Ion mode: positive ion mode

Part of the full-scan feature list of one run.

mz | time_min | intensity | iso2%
861.135 | 0.96 | 2.9e1 | -
169.017 | 0.98 | 5.4e1 | -
965.190 | 0.98 | 2.5e1 | -
776.114 | 0.99 | 2.2e1 | -
222.947 | 1.00 | 3.1e1 | -
565.063 | 1.00 | 2.3e1 | -
219.034 | 1.00 | 1.7e1 | -
533.070 | 1.00 | 1.7e1 | -
143.040 | 1.01 | 1.8e1 | -
569.127 | 1.01 | 1.5e1 | -
495.022 | 1.03 | 2.7e1 | -
519.009 | 1.03 | 2.3e1 | -
487.045 | 1.03 | 1.7e1 | -
490.188 | 1.04 | 3.7e1 | -
396.042 | 1.05 | 4.7e1 | -
433.026 | 1.05 | 2.2e1 | -
518.008 | 1.05 | 1.6e1 | -
276.003 | 1.06 | 3.8e1 | -
261.052 | 1.07 | 3.2e1 | -
361.958 | 1.09 | 2.1e1 | -
246.987 | 1.11 | 1.8e1 | -
157.017 | 1.12 | 2.5e1 | -
322.976 | 1.13 | 3.8e1 | -
205.962 | 1.13 | 2.3e1 | -
189.043 | 1.13 | 1.6e1 | -
293.019 | 1.14 | 2.2e1 | -
210.946 | 1.15 | 1.9e1 | -
165.061 | 1.18 | 2.0e1 | -
129.025 | 1.18 | 1.9e1 | -
113.967 | 1.18 | 1.8e1 | -
139.047 | 1.18 | 1.5e1 | -
123.052 | 1.18 | 2.6e1 | -
128.957 | 1.18 | 1.7e1 | -
139.004 | 1.19 | 1.5e1 | -
543.136 | 1.20 | 5.7e1 | -
363.009 | 1.21 | 3.9e1 | -
147.081 | 1.22 | 2.8e1 | -
277.118 | 1.23 | 2.7e1 | -
150.060 | 1.23 | 1.8e1 | -
325.047 | 1.23 | 3.9e1 | -
231.001 | 1.23 | 3.1e1 | -
275.999 | 1.23 | 1.9e1 | -
189.042 | 1.27 | 1.9e1 | -
230.995 | 1.28 | 2.9e1 | -
277.111 | 1.29 | 5.4e1 | -
514.140 | 1.29 | 3.4e1 | -
127.042 | 1.29 | 1.6e1 | -
145.967 | 1.29 | 1.5e1 | -
152.064 | 1.31 | 5.1e1 | -
543.130 | 1.31 | 3.8e1 | -
101.027 | 1.31 | 1.6e1 | -
130.057 | 1.32 | 2.7e1 | -
133.061 | 1.32 | 2.2e1 | -
136.066 | 1.33 | 5.9e1 | -
242.564 | 1.33 | 3.4e1 | -
189.046 | 1.33 | 1.9e1 | -
169.016 | 1.33 | 1.5e1 | -
124.043 | 1.34 | 4.7e1 | -
113.970 | 1.34 | 1.5e1 | -
437.976 | 1.35 | 2.9e1 | -
391.967 | 1.35 | 1.6e1 | -
589.069 | 1.35 | 1.6e1 | -
111.015 | 1.36 | 1.9e1 | -
263.960 | 1.36 | 1.7e1 | -
382.089 | 1.36 | 1.5e1 | -
104.108 | 1.37 | 4.4e1 | -
141.964 | 1.37 | 2.9e1 | -
158.965 | 1.38 | 2.3e1 | -
268.961 | 1.38 | 1.6e1 | -
115.040 | 1.38 | 1.6e1 | -
433.972 | 1.40 | 3.5e1 | -
286.979 | 1.40 | 1.9e1 | -
151.065 | 1.40 | 1.6e1 | -
191.024 | 1.40 | 1.6e1 | -
269.980 | 1.41 | 5.0e1 | -
104.057 | 1.41 | 3.7e1 | -
175.028 | 1.41 | 3.7e1 | -
268.966 | 1.41 | 1.4e1 | -
401.958 | 1.42 | 5.4e1 | -
435.970 | 1.42 | 4.2e1 | -
145.018 | 1.42 | 2.1e1 | -
152.062 | 1.42 | 1.5e1 | -
269.976 | 1.43 | 3.9e1 | -
419.969 | 1.44 | 6.0e1 | -
433.984 | 1.44 | 2.0e1 | -
434.981 | 1.44 | 1.8e1 | -
465.987 | 1.44 | 1.7e1 | -
408.004 | 1.44 | 1.6e1 | -
348.078 | 1.45 | 3.4e1 | -
134.045 | 1.45 | 1.6e1 | -
462.985 | 1.49 | 6.4e1 | -
227.021 | 1.49 | 6.0e1 | -
143.039 | 1.49 | 5.8e1 | -
141.023 | 1.49 | 5.0e1 | -
125.028 | 1.49 | 4.6e1 | -
228.056 | 1.49 | 3.7e1 | -
451.992 | 1.49 | 3.1e1 | -
244.997 | 1.49 | 2.2e1 | -
450.976 | 1.50 | 5.2e1 | -
405.990 | 1.50 | 4.8e1 | -
123.013 | 1.50 | 2.4e1 | -
409.024 | 1.51 | 6.5e1 | -
147.036 | 1.51 | 4.7e1 | -
407.033 | 1.51 | 3.5e1 | -
442.980 | 1.51 | 2.9e1 | -
248.040 | 1.51 | 2.3e1 | -
682.916 | 1.51 | 1.7e1 | -
589.059 | 1.51 | 1.7e1 | -
215.021 | 1.52 | 6.0e1 | -
406.152 | 1.52 | 3.2e1 | -
140.007 | 1.52 | 2.1e1 | -
435.988 | 1.52 | 2.1e1 | -
201.962 | 1.53 | 3.2e1 | -
263.967 | 1.53 | 2.5e1 | -
406.147 | 1.53 | 2.4e1 | -
104.111 | 1.53 | 2.4e1 | -
673.192 | 1.54 | 4.4e1 | -
381.088 | 1.54 | 3.7e1 | -
229.158 | 1.55 | 5.5e1 | -
166.071 | 1.56 | 2.6e1 | -
157.015 | 1.60 | 2.0e1 | -
121.069 | 1.61 | 1.5e1 | -
113.966 | 1.62 | 2.5e1 | -
127.041 | 1.63 | 1.8e1 | -
129.022 | 1.64 | 2.0e1 | -
130.974 | 1.65 | 2.2e1 | -
143.965 | 1.67 | 1.9e1 | -
170.085 | 1.69 | 1.5e1 | -
143.963 | 1.74 | 2.1e1 | -
141.963 | 1.76 | 5.4e1 | -
124.052 | 1.77 | 2.4e1 | -
127.044 | 1.77 | 1.9e1 | -
696.094 | 1.80 | 4.3e1 | -
113.970 | 1.80 | 3.2e1 | -
190.075 | 1.80 | 2.0e1 | -
290.571 | 1.81 | 2.6e1 | -
128.956 | 1.82 | 2.9e1 | -
330.066 | 1.83 | 6.6e1 | -
816.292 | 1.83 | 2.9e1 | -
217.957 | 1.86 | 2.7e1 | -
524.202 | 1.87 | 2.2e1 | -
334.038 | 1.87 | 1.9e1 | -
666.082 | 1.88 | 6.7e1 | -
130.053 | 1.88 | 6.6e1 | -
119.050 | 1.88 | 4.8e1 | -
189.963 | 1.88 | 4.5e1 | -
275.564 | 1.88 | 2.8e1 | -
148.062 | 1.88 | 2.0e1 | -
355.080 | 1.89 | 6.5e1 | -
119.054 | 1.89 | 4.5e1 | -
538.131 | 1.89 | 3.8e1 | -
152.060 | 1.89 | 3.6e1 | -
219.139 | 1.89 | 4.4e1 | -
113.968 | 1.89 | 4.3e1 | -
221.100 | 1.89 | 2.3e1 | -
308.582 | 1.89 | 1.9e1 | -
259.048 | 1.89 | 1.7e1 | -
215.984 | 1.90 | 1.5e1 | -
241.161 | 1.91 | 5.5e1 | -
275.018 | 1.91 | 2.0e1 | -
170.050 | 1.92 | 5.1e1 | -
158.967 | 1.92 | 4.8e1 | -
169.016 | 1.93 | 3.2e1 | -
205.042 | 1.93 | 2.2e1 | -
462.263 | 1.96 | 1.9e1 | -
260.168 | 1.97 | 4.9e1 | -
121.067 | 1.98 | 2.6e1 | -
411.017 | 1.98 | 1.9e1 | -
219.141 | 2.00 | 3.5e1 | -
288.206 | 2.02 | 2.7e1 | -
116.073 | 2.03 | 2.9e1 | -
370.183 | 2.04 | 3.3e1 | -
385.268 | 2.04 | 2.4e1 | -
284.105 | 2.05 | 5.7e1 | -
186.084 | 2.06 | 1.7e1 | -
239.108 | 2.08 | 3.3e1 | -
326.188 | 2.10 | 1.8e1 | -
261.150 | 2.11 | 5.4e1 | -
246.152 | 2.11 | 3.1e1 | -
184.067 | 2.11 | 2.9e1 | -
128.957 | 2.11 | 2.8e1 | -
171.033 | 2.12 | 4.3e1 | -
153.026 | 2.12 | 2.9e1 | -
422.111 | 2.15 | 2.6e1 | -
422.119 | 2.16 | 2.8e1 | -
203.142 | 2.16 | 2.9e1 | -
145.054 | 2.16 | 1.6e1 | -
478.113 | 2.17 | 2.5e1 | -
221.096 | 2.19 | 2.4e1 | -
114.974 | 2.19 | 1.5e1 | -
130.971 | 2.22 | 5.0e1 | -
150.058 | 2.22 | 6.5e1 | -
186.960 | 2.23 | 2.1e1 | -
269.118 | 2.24 | 4.4e1 | -
158.006 | 2.25 | 1.7e1 | -
351.112 | 2.27 | 4.7e1 | -
206.109 | 2.27 | 2.3e1 | -
489.256 | 2.27 | 2.2e1 | -
111.021 | 2.27 | 2.1e1 | -
120.084 | 2.27 | 1.4e1 | -
239.114 | 2.29 | 1.5e1 | -
253.127 | 2.29 | 1.4e1 | -
539.138 | 2.30 | 4.8e1 | -
286.145 | 2.33 | 4.1e1 | -
388.222 | 2.33 | 2.6e1 | -
283.135 | 2.33 | 5.5e1 | -
331.203 | 2.33 | 1.9e1 | -
203.058 | 2.34 | 2.9e1 | -
179.055 | 2.35 | 3.8e1 | -
554.717 | 2.35 | 1.5e1 | -
215.143 | 2.37 | 2.9e1 | -
111.025 | 2.37 | 2.4e1 | -
243.052 | 2.37 | 1.7e1 | -
166.091 | 2.37 | 1.4e1 | -
141.964 | 2.39 | 4.5e1 | -
121.087 | 2.42 | 3.4e1 | -
305.125 | 2.43 | 6.2e1 | -
321.103 | 2.43 | 5.1e1 | -
187.067 | 2.43 | 2.2e1 | -
130.973 | 2.44 | 4.6e1 | -
138.061 | 2.45 | 2.5e1 | -
215.150 | 2.45 | 2.2e1 | -
158.010 | 2.45 | 1.9e1 | -
111.021 | 2.47 | 2.3e1 | -
120.086 | 2.47 | 1.6e1 | -
443.166 | 2.49 | 2.4e1 | -
186.961 | 2.49 | 2.3e1 | -
116.073 | 2.50 | 2.0e1 | -
573.082 | 2.50 | 1.4e1 | -
219.974 | 2.51 | 4.4e1 | -
171.031 | 2.51 | 1.8e1 | -
247.966 | 2.52 | 4.9e1 | -
149.062 | 2.55 | 4.4e1 | -
149.065 | 2.55 | 6.7e1 | -
103.057 | 2.55 | 6.0e1 | -
452.177 | 2.55 | 2.9e1 | -
107.053 | 2.56 | 2.2e1 | -
186.963 | 2.58 | 3.1e1 | -
179.073 | 2.59 | 5.3e1 | -
379.162 | 2.59 | 2.6e1 | -
311.129 | 2.60 | 6.3e1 | -
745.388 | 2.60 | 2.8e1 | -
434.165 | 2.60 | 6.2e1 | -
113.967 | 2.62 | 5.4e1 | -
384.026 | 2.64 | 2.7e1 | -
261.050 | 2.66 | 3.2e1 | -
155.037 | 2.66 | 3.2e1 | -
227.110 | 2.66 | 2.9e1 | -
132.106 | 2.66 | 1.5e1 | -
382.178 | 2.66 | 3.5e1 | -
382.171 | 2.67 | 3.8e1 | -
165.063 | 2.68 | 2.8e1 | -
123.049 | 2.68 | 1.5e1 | -
145.934 | 2.71 | 1.5e1 | -
455.165 | 2.71 | 2.7e1 | -
186.961 | 2.72 | 2.5e1 | -
494.240 | 2.72 | 2.4e1 | -
173.133 | 2.73 | 3.3e1 | -
158.083 | 2.73 | 2.3e1 | -
141.963 | 2.76 | 3.8e1 | -
177.055 | 2.76 | 1.8e1 | -
111.024 | 2.76 | 2.3e1 | -
219.056 | 2.78 | 3.7e1 | -
516.233 | 2.78 | 2.6e1 | -
405.153 | 2.78 | 1.9e1 | -
322.214 | 2.79 | 2.7e1 | -
158.006 | 2.83 | 2.2e1 | -
335.121 | 2.93 | 6.2e1 | -
168.073 | 2.93 | 3.1e1 | -
328.200 | 2.93 | 2.3e1 | -
115.965 | 2.93 | 1.5e1 | -
302.208 | 2.94 | 2.5e1 | -
461.233 | 2.99 | 1.6e1 | -
146.066 | 3.02 | 2.6e1 | -
314.098 | 3.04 | 3.0e1 | -
158.009 | 3.04 | 2.2e1 | -
198.005 | 3.08 | 1.6e1 | -
450.160 | 3.09 | 1.5e1 | -
127.044 | 3.11 | 1.5e1 | -
348.177 | 3.13 | 1.5e1 | -
146.062 | 3.20 | 6.7e1 | -
223.113 | 3.20 | 3.7e1 | -
190.086 | 3.20 | 2.5e1 | -
192.068 | 3.20 | 2.1e1 | -
140.053 | 3.22 | 3.1e1 | -
231.064 | 3.22 | 2.7e1 | -
165.056 | 3.22 | 2.0e1 | -
483.055 | 3.23 | 6.6e1 | -
406.133 | 3.23 | 5.2e1 | -
295.174 | 3.23 | 3.3e1 | -
267.142 | 3.24 | 4.1e1 | -
237.128 | 3.25 | 5.4e1 | -
599.176 | 3.25 | 3.0e1 | -
302.129 | 3.25 | 1.7e1 | -
186.962 | 3.26 | 2.8e1 | -
342.218 | 3.27 | 1.8e1 | -
728.218 | 3.28 | 2.5e1 | -
130.970 | 3.30 | 5.6e1 | -
338.089 | 3.30 | 4.1e1 | -
494.169 | 3.30 | 2.8e1 | -
420.142 | 3.31 | 2.4e1 | -
170.061 | 3.31 | 1.7e1 | -
128.955 | 3.32 | 5.2e1 | -
171.070 | 3.32 | 4.4e1 | -
419.123 | 3.32 | 4.0e1 | -
757.213 | 3.34 | 6.2e1 | -
209.156 | 3.36 | 4.4e1 | -
145.087 | 3.37 | 2.3e1 | -
190.053 | 3.37 | 4.3e1 | -
334.037 | 3.38 | 2.9e1 | -
525.244 | 3.38 | 2.4e1 | -
114.097 | 3.38 | 2.1e1 | -
158.006 | 3.38 | 2.1e1 | -
599.167 | 3.39 | 6.1e1 | -
552.256 | 3.40 | 3.6e1 | -
128.957 | 3.41 | 3.7e1 | -
743.211 | 3.41 | 2.9e1 | -
341.136 | 3.41 | 1.6e1 | -
141.964 | 3.42 | 3.4e1 | -
341.140 | 3.42 | 3.1e1 | -
147.048 | 3.42 | 5.1e1 | -
112.019 | 3.42 | 1.6e1 | -
503.213 | 3.44 | 2.0e1 | -
111.022 | 3.48 | 3.2e1 | -
197.086 | 3.48 | 2.1e1 | -
279.142 | 3.48 | 1.8e1 | -
186.961 | 3.49 | 3.2e1 | -
334.039 | 3.55 | 6.4e1 | -
743.210 | 3.55 | 6.0e1 | -
117.093 | 3.55 | 5.5e1 | -
347.135 | 3.55 | 5.4e1 | -
457.117 | 3.55 | 3.7e1 | -
145.935 | 3.56 | 1.5e1 | -
594.803 | 3.57 | 2.5e1 | -
727.184 | 3.57 | 1.7e1 | -
111.024 | 3.58 | 3.0e1 | -
295.134 | 3.59 | 5.2e1 | -
377.180 | 3.59 | 1.7e1 | -
693.084 | 3.59 | 4.1e1 | -
634.063 | 3.59 | 3.4e1 | -
724.058 | 3.59 | 2.3e1 | -
338.554 | 3.60 | 2.9e1 | -
545.125 | 3.60 | 1.9e1 | -
598.158 | 3.60 | 1.5e1 | -
924.125 | 3.60 | 1.5e1 | -
597.144 | 3.61 | 3.9e1 | -
603.139 | 3.61 | 3.5e1 | -
565.153 | 3.61 | 2.5e1 | -
619.107 | 3.61 | 2.1e1 | -
349.267 | 3.64 | 2.0e1 | -
333.164 | 3.64 | 1.6e1 | -
727.214 | 3.65 | 6.5e1 | -
111.019 | 3.65 | 3.1e1 | -
833.255 | 3.65 | 1.7e1 | -
128.955 | 3.66 | 4.7e1 | -
444.221 | 3.67 | 4.8e1 | -
147.049 | 3.69 | 4.9e1 | -
111.987 | 3.69 | 1.4e1 | -
203.975 | 3.71 | 2.6e1 | -
437.207 | 3.73 | 5.0e1 | -
130.973 | 3.73 | 4.1e1 | -
186.963 | 3.73 | 3.2e1 | -
728.197 | 3.74 | 1.5e1 | -
113.967 | 3.75 | 5.8e1 | -
111.022 | 3.75 | 3.3e1 | -
111.988 | 3.75 | 1.8e1 | -
158.008 | 3.75 | 1.8e1 | -
141.963 | 3.76 | 3.2e1 | -
407.167 | 3.76 | 2.3e1 | -
667.851 | 3.76 | 2.2e1 | -
452.170 | 3.77 | 4.9e1 | -
245.191 | 3.77 | 4.5e1 | -
603.139 | 3.78 | 5.5e1 | -
583.524 | 3.79 | 5.0e1 | -
1794.372 | 3.79 | 4.2e1 | -
1193.291 | 3.79 | 2.9e1 | -
581.386 | 3.80 | 3.0e1 | -
1185.272 | 3.80 | 2.9e1 | -
682.075 | 3.80 | 2.1e1 | -
1216.228 | 3.81 | 5.5e1 | 44
680.075 | 3.81 | 5.4e1 | -
1164.337 | 3.81 | 3.3e1 | -
609.614 | 3.81 | 2.3e1 | -
924.644 | 3.81 | 1.8e1 | -
728.223 | 3.83 | 4.1e1 | -
207.070 | 3.83 | 3.0e1 | -
177.057 | 3.83 | 1.8e1 | -
676.094 | 3.83 | 1.7e1 | -
473.261 | 3.84 | 3.4e1 | -
461.114 | 3.85 | 1.8e1 | -
635.078 | 3.86 | 5.8e1 | -
338.550 | 3.86 | 4.3e1 | -
609.116 | 3.86 | 4.3e1 | -
619.104 | 3.86 | 3.2e1 | -
318.037 | 3.86 | 2.3e1 | -
600.111 | 3.87 | 4.8e1 | -
618.075 | 3.88 | 3.8e1 | -
587.147 | 3.88 | 3.0e1 | -
708.071 | 3.89 | 1.9e1 | -
141.966 | 3.90 | 2.3e1 | -
